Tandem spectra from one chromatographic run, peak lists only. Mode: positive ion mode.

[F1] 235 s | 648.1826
333.0607 (817), 334.0655 (175), 335.0628 (170), 337.1052 (999), 338.1090 (108), 416.9756 (44), 461.4679 (53), 507.5634 (42), 507.9337 (53), 635.3875 (43)

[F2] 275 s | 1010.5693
169.1328 (855), 197.1279 (444), 205.1178 (469), 325.1891 (999), 396.2231 (585), 448.2276 (450), 509.3114 (439), 572.3268 (498), 729.4031 (558), 862.4755 (404)

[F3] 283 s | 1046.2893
183.1508 (642), 211.1428 (430), 217.1344 (460), 226.1171 (999), 245.1284 (455), 268.1651 (775), 340.1633 (596), 367.2315 (381), 410.2398 (917), 473.2419 (400)

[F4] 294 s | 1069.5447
183.1481 (432), 211.1451 (283), 226.1187 (999), 244.1675 (322), 340.1615 (327), 340.1864 (271), 367.2304 (291), 410.2400 (314), 473.2328 (247), 584.3060 (316)

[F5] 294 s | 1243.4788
183.1487 (530), 211.1431 (608), 226.1174 (999), 318.1432 (533), 340.1609 (744), 367.2312 (475), 410.2399 (756), 437.2171 (466), 566.3333 (479), 1167.6124 (476)

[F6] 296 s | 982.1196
129.1013 (309), 183.1481 (569), 211.1465 (661), 226.1178 (999), 323.1709 (709), 327.1723 (304), 354.1797 (335), 436.2558 (337), 511.2858 (300), 624.3625 (546)

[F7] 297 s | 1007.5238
183.1461 (684), 211.1441 (534), 226.1188 (999), 245.1249 (242), 309.1519 (209), 339.2048 (221), 453.2450 (339), 511.2910 (343), 598.3020 (210), 624.3673 (241)

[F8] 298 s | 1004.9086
169.1320 (206), 183.1494 (443), 197.1309 (217), 198.1230 (216), 211.1444 (487), 226.1170 (999), 323.1723 (264), 354.1786 (264), 470.2386 (230), 624.3697 (273)

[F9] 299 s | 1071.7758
183.1491 (489), 211.1444 (418), 226.1181 (999), 226.1549 (232), 323.1718 (242), 354.1744 (270), 436.2554 (375), 511.2875 (262), 624.3673 (347), 640.3790 (325)

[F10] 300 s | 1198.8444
183.1486 (490), 198.1256 (218), 211.1449 (275), 226.1178 (999), 408.2592 (180), 436.2570 (377), 511.2883 (201), 687.3831 (295), 687.8774 (239), 893.9906 (188)

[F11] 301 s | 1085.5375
183.1483 (368), 198.1221 (335), 211.1432 (364), 226.1184 (999), 245.1279 (241), 323.1682 (224), 354.1760 (257), 410.2383 (224), 436.2545 (334), 624.3693 (260)

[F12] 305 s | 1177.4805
183.1469 (263), 198.1231 (240), 211.1441 (340), 226.1192 (999), 323.1712 (356), 341.1806 (775), 436.2561 (320), 624.3699 (197), 697.3637 (185), 1059.6200 (201)

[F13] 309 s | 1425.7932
183.1496 (247), 211.1445 (299), 226.1172 (999), 323.1713 (197), 327.1649 (238), 436.2562 (687), 511.2877 (263), 598.2997 (347), 624.3714 (290), 1059.6125 (242)

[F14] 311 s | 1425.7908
183.1459 (436), 211.1415 (302), 226.1177 (999), 327.1633 (255), 408.2606 (273), 436.2581 (668), 598.3007 (272), 624.3708 (276), 625.3740 (315), 1190.1799 (230)

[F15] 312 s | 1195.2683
183.1496 (360), 211.1453 (563), 226.1185 (999), 268.1296 (539), 286.1393 (511), 323.1730 (306), 381.2138 (375), 399.2208 (573), 436.2540 (411), 1060.5933 (288)

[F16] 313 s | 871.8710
115.0853 (237), 183.1478 (319), 198.1215 (298), 211.1440 (457), 217.1320 (293), 226.1192 (999), 227.1155 (226), 268.1588 (217), 339.2072 (231), 598.3013 (220)

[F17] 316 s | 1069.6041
183.1484 (480), 198.1225 (331), 211.1439 (675), 226.1185 (999), 323.1718 (312), 327.1683 (369), 354.1738 (444), 436.2530 (360), 511.2843 (298), 624.3721 (270)

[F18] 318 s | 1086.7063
169.1354 (212), 183.1474 (321), 211.1430 (552), 226.1176 (999), 268.1259 (275), 286.1386 (259), 381.2100 (239), 436.2559 (424), 511.2794 (274), 1059.6125 (219)

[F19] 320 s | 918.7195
110.0727 (325), 183.1472 (729), 198.1218 (218), 211.1439 (342), 226.1172 (999), 226.1555 (205), 323.1690 (284), 354.1757 (480), 436.2541 (206), 507.2223 (251)

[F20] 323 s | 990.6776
115.0873 (344), 183.1475 (302), 198.1206 (306), 211.1447 (568), 212.1467 (306), 226.1180 (999), 436.2565 (334), 470.2437 (338), 624.3703 (468), 640.3743 (318)

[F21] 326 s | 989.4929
115.0853 (296), 129.1002 (241), 183.1493 (672), 211.1418 (479), 226.1173 (999), 323.1707 (427), 511.2943 (243), 598.3076 (311), 624.3688 (248), 640.3854 (254)

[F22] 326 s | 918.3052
183.1503 (401), 211.1453 (483), 226.1202 (999), 227.1243 (378), 323.1677 (321), 339.2037 (216), 354.1777 (283), 511.2844 (409), 624.3692 (231), 640.3709 (253)

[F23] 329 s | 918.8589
183.1512 (348), 211.1442 (408), 217.1366 (236), 226.1165 (999), 245.1322 (211), 323.1711 (243), 354.1808 (419), 436.2559 (232), 507.2169 (202), 624.3694 (312)

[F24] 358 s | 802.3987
152.0717 (301), 188.0893 (138), 220.0376 (160), 337.2745 (999), 338.2755 (161), 538.2969 (176), 539.2994 (113), 556.3021 (702), 557.3071 (261), 586.3109 (177)

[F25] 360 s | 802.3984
140.0721 (137), 152.0733 (112), 220.0376 (120), 337.2726 (999), 338.2787 (310), 538.2951 (273), 556.3042 (824), 557.3105 (321), 586.3148 (134), 604.3268 (156)

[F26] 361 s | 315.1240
105.0332 (591), 149.0585 (999), 150.0663 (73), 174.9183 (121), 217.0734 (72), 222.8873 (78), 239.1167 (77), 248.9385 (67), 259.9108 (66), 260.0644 (108)

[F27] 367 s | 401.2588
211.0994 (56), 229.1101 (189), 247.0857 (55), 247.1212 (516), 248.1278 (36), 265.1313 (999), 266.1337 (88), 283.1429 (70), 284.1450 (25), 288.1441 (33)

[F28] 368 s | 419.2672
211.0987 (137), 229.1088 (170), 230.1108 (24), 247.1210 (465), 265.1316 (999), 266.1358 (99), 283.1442 (159)

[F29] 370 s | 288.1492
84.9645 (71), 211.1009 (166), 223.0643 (81), 228.0634 (86), 229.1118 (200), 230.1166 (129), 247.1209 (523), 265.1315 (999), 266.1335 (270), 267.1348 (81)

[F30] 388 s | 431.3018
131.0013 (370), 149.0112 (600), 167.0232 (556), 203.1108 (528), 223.0471 (938), 257.1409 (335), 275.1521 (999), 293.1633 (558), 331.1801 (828), 349.1912 (742)

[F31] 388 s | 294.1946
100.9916 (135), 131.0001 (512), 149.0119 (633), 167.0223 (978), 185.0315 (116), 223.0459 (255), 239.1316 (309), 257.1424 (348), 275.1518 (999), 276.1545 (226)

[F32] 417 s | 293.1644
84.9597 (24), 239.1298 (121), 257.1413 (309), 258.1459 (51), 259.1235 (24), 275.1524 (999), 276.1569 (193), 277.1475 (29), 293.1627 (508)

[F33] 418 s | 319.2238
150.9610 (51), 239.1300 (332), 240.1387 (66), 257.1414 (263), 258.1410 (77), 261.1385 (53), 275.1544 (999), 276.1568 (382), 293.1637 (425), 294.1629 (145)

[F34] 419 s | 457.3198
239.1317 (165), 257.1412 (208), 258.1437 (33), 275.1523 (999), 276.1552 (113), 277.1832 (71), 293.1623 (510), 294.1677 (62), 311.1741 (42)

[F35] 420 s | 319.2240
215.0217 (115), 239.1353 (140), 257.1440 (298), 258.1462 (171), 259.1616 (112), 261.1331 (68), 275.1527 (999), 276.1577 (136), 277.1869 (75), 293.1627 (594)

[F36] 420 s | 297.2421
121.1010 (87), 163.1159 (89), 239.1331 (176), 240.1373 (90), 257.1422 (171), 261.0254 (86), 275.1522 (999), 276.1557 (116), 293.1635 (504), 294.1574 (94)

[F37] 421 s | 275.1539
88.0733 (27), 112.0334 (24), 126.0026 (23), 239.1326 (146), 240.1354 (39), 257.1400 (217), 257.1855 (34), 258.1456 (28), 259.1417 (36), 275.1521 (999)

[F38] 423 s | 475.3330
215.9864 (34), 239.1281 (53), 240.1329 (56), 249.0602 (35), 257.1430 (183), 275.1518 (999), 277.1636 (45), 293.1645 (335), 294.1616 (81), 353.2030 (46)

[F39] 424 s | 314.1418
105.0330 (396), 149.0617 (377), 151.0171 (101), 207.0332 (85), 239.1323 (173), 257.1413 (314), 275.1529 (999), 276.1552 (211), 293.1651 (670), 311.1854 (89)

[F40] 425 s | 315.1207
105.0334 (253), 149.0588 (427), 239.1408 (144), 257.1430 (468), 271.0921 (116), 275.1529 (999), 276.1629 (95), 279.1418 (113), 293.1627 (327), 294.1637 (165)

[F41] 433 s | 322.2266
130.9990 (136), 149.0106 (115), 167.0206 (426), 211.2065 (130), 223.0475 (163), 267.1668 (185), 285.1720 (281), 285.2455 (163), 303.1835 (999), 304.1860 (229)

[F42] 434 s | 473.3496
149.0124 (280), 167.0227 (269), 217.1272 (410), 223.0480 (667), 267.1620 (186), 285.1726 (274), 303.1849 (999), 322.2252 (471), 359.2104 (557), 377.2205 (485)

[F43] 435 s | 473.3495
149.0121 (211), 167.0214 (197), 217.1278 (294), 223.0499 (582), 285.1752 (281), 303.1839 (999), 321.1928 (230), 322.2298 (423), 359.2112 (568), 377.2213 (364)

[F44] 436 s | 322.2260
131.0021 (140), 149.0112 (125), 167.0244 (210), 185.0347 (93), 223.0488 (106), 267.1618 (133), 285.1721 (246), 301.1677 (118), 303.1836 (999), 304.1857 (190)

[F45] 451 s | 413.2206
149.0123 (73), 293.1802 (322), 294.1810 (72), 295.1761 (144), 311.1892 (999), 312.1927 (319), 329.1997 (874), 330.2026 (193), 331.1998 (73), 337.2006 (94)

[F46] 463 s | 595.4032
317.1794 (831), 318.1824 (142), 319.1863 (24), 335.1901 (999), 336.1915 (199), 337.1928 (42), 353.1993 (24)

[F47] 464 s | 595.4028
301.2097 (35), 317.1791 (666), 317.3906 (28), 318.1849 (119), 319.1774 (25), 319.2104 (24), 335.1897 (999), 336.1936 (210), 337.1929 (30), 358.2088 (25)

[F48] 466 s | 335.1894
130.9991 (228), 140.9816 (158), 149.0130 (174), 157.0184 (234), 167.0207 (168), 170.9960 (214), 189.0028 (147), 317.1779 (999), 318.1824 (172), 335.1886 (791)

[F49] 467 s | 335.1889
142.9997 (108), 149.0630 (162), 150.0626 (126), 176.9840 (113), 189.0073 (241), 317.1781 (999), 318.1797 (203), 333.1495 (134), 333.1782 (111), 335.1909 (944)

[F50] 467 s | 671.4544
317.1787 (812), 318.1799 (74), 319.1921 (59), 335.1901 (999), 336.1935 (243), 337.2031 (520), 338.2055 (78), 355.2158 (142), 369.2141 (61), 669.3308 (62)

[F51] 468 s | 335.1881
131.0001 (177), 140.9850 (145), 149.0589 (126), 153.9924 (153), 174.9883 (250), 183.0314 (126), 191.0007 (134), 317.1786 (627), 318.1763 (178), 335.1894 (999)

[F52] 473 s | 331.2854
95.0843 (250), 105.0324 (218), 149.0587 (999), 150.0605 (131), 257.2606 (114), 293.1790 (368), 311.1924 (864), 312.1928 (183), 313.2192 (110), 329.1999 (651)

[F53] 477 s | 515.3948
112.0303 (208), 167.0201 (215), 223.0510 (468), 231.1412 (501), 295.1980 (228), 313.2058 (323), 331.2163 (999), 350.2575 (719), 387.2402 (551), 405.2579 (258)

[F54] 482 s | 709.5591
343.1946 (31), 353.2659 (999), 354.2689 (261), 361.2054 (28), 363.7664 (29), 377.2667 (32), 379.2827 (648), 380.2846 (149), 381.2954 (22)

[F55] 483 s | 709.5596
343.1966 (42), 353.2670 (999), 354.2721 (192), 361.2067 (43), 365.1079 (26), 377.2756 (36), 379.2827 (794), 380.2875 (215), 381.2828 (23)

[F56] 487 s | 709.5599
353.2668 (362), 354.2701 (68), 379.2818 (999), 380.2860 (182), 381.2858 (35)

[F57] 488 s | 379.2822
161.0095 (74), 167.0365 (86), 177.0165 (68), 194.9949 (96), 335.1467 (75), 336.1726 (147), 338.2065 (89), 339.2213 (178), 358.2296 (65), 379.2806 (999)

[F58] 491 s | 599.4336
319.1943 (269), 320.1973 (66), 337.1035 (21), 337.2045 (999), 338.2085 (175), 339.2093 (24), 355.2174 (235), 356.2137 (31), 360.2193 (27)

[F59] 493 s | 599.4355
319.1953 (373), 320.1969 (61), 321.2309 (41), 331.1747 (36), 337.2061 (999), 338.2079 (286), 339.2118 (52), 355.2176 (181), 356.2248 (38), 357.2289 (37)

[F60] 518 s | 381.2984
131.0009 (352), 142.9991 (270), 161.0097 (278), 170.9940 (393), 174.9913 (511), 181.0521 (231), 185.0110 (616), 189.0075 (999), 191.0034 (274), 203.0192 (380)

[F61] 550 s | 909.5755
253.9039 (79), 277.9757 (64), 283.0169 (177), 289.9868 (87), 305.9816 (999), 306.9911 (109), 366.1333 (71), 439.2317 (70), 627.5481 (72), 909.5884 (196)

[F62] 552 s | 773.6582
90.9801 (58), 146.9840 (72), 184.0743 (999), 185.0916 (81), 244.0196 (62), 246.9577 (56), 293.2874 (60), 632.5804 (87), 633.5754 (197), 633.6218 (104)

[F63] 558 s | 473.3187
160.0145 (83), 204.0784 (77), 249.0679 (371), 305.1300 (575), 306.1340 (123), 307.1047 (186), 361.1938 (999), 362.1942 (198), 363.2029 (106), 417.2593 (246)

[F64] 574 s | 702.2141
223.0636 (511), 225.0445 (318), 285.0107 (375), 299.0627 (736), 355.0713 (999), 356.0704 (331), 359.0281 (475), 360.0280 (246), 371.1009 (224), 429.0891 (218)

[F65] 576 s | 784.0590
175.1348 (45), 184.0743 (999), 185.0760 (49), 233.1723 (57), 389.2512 (60), 447.2893 (59), 603.5381 (58), 619.4119 (45), 621.4191 (28), 679.4621 (56)

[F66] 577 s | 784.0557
117.0899 (46), 175.1314 (34), 184.0735 (999), 185.0794 (48), 331.2075 (35), 389.2469 (44), 447.2987 (42), 505.3315 (51), 603.5318 (36), 679.4632 (69)

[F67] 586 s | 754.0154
157.1238 (902), 203.1259 (508), 319.2108 (423), 359.2099 (576), 417.2482 (758), 533.3196 (854), 534.3370 (423), 591.3654 (999), 649.4147 (596), 707.4568 (482)

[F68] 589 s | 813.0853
184.0737 (999), 233.1768 (139), 390.2476 (78), 447.2895 (128), 505.3373 (130), 506.3434 (85), 563.3798 (134), 621.4149 (134), 679.4631 (145), 737.5024 (104)

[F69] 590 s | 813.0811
157.1208 (222), 175.1377 (187), 184.0744 (999), 291.2173 (126), 389.2509 (242), 447.2966 (186), 479.3670 (136), 505.3426 (120), 559.4231 (121), 621.4190 (285)

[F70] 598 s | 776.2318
223.0631 (337), 225.0442 (161), 285.0135 (193), 299.0613 (545), 341.0166 (171), 355.0699 (999), 356.0707 (243), 357.0717 (158), 359.0280 (398), 371.1028 (215)

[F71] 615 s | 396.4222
102.0901 (32), 133.0299 (34), 133.9741 (32), 159.1643 (46), 172.1688 (82), 200.1968 (54), 228.2348 (55), 378.2223 (34), 394.3477 (103), 396.4206 (999)

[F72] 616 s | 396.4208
144.1367 (152), 172.1694 (109), 201.0908 (50), 216.0018 (37), 242.2507 (42), 256.2597 (45), 287.1590 (42), 354.3704 (40), 394.3481 (86), 396.4213 (999)

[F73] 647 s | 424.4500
95.0859 (30), 152.9900 (49), 162.9763 (32), 172.1663 (66), 180.9902 (28), 200.1990 (189), 202.2049 (37), 247.0917 (28), 335.9597 (30), 424.4515 (999)

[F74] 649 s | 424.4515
115.9648 (50), 122.0720 (47), 162.9845 (37), 180.9892 (136), 200.2034 (95), 201.2001 (49), 214.2567 (53), 228.2329 (74), 250.7892 (45), 424.4503 (999)

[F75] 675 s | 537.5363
117.9649 (29), 124.1188 (31), 175.0039 (29), 281.2959 (169), 282.2809 (999), 283.2820 (252), 284.2869 (44), 299.3037 (48), 310.3148 (27), 537.5357 (26)

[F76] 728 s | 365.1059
117.0843 (60), 172.9910 (69), 184.8888 (89), 212.9555 (78), 250.1229 (65), 251.0917 (60), 258.8613 (106), 300.8829 (65), 305.0862 (93), 365.1052 (999)

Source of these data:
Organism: Homo sapiens
Acquired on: maXis
Material: breast milk
Method: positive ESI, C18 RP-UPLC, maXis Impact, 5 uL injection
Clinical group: healthy
Extract: methanol-water (4:1)
MassIVE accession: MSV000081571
